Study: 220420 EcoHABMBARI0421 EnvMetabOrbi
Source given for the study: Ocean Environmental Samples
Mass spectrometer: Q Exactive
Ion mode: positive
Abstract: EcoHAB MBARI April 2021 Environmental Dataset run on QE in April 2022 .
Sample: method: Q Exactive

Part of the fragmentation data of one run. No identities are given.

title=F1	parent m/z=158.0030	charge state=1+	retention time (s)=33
m/z	Relative
78.9973	204
97.0078	464
98.0966	32
106.9921	999
111.9685	23
125.0027	961
130.0081	37
148.0187	26
158.0031	38

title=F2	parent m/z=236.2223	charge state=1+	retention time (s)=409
m/z	Relative
81.0708	355
101.8502	377
115.1122	417
123.0601	359
133.1015	508
147.1675	374
149.9194	403
159.0659	488
159.0803	850
190.1587	481
191.1637	374
201.1268	394
207.9589	327
218.1224	331
218.1894	476
219.1387	999

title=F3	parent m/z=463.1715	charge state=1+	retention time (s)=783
m/z	Relative
91.0544	28
184.0736	50
203.0520	22
295.1150	20
314.9691	27
377.0881	33
379.1016	62
383.0982	58
395.0966	76
397.1134	245
399.1300	48
415.1215	29
417.1396	554
422.1454	98
435.1498	371
440.1559	999
458.1663	173
463.1718	46
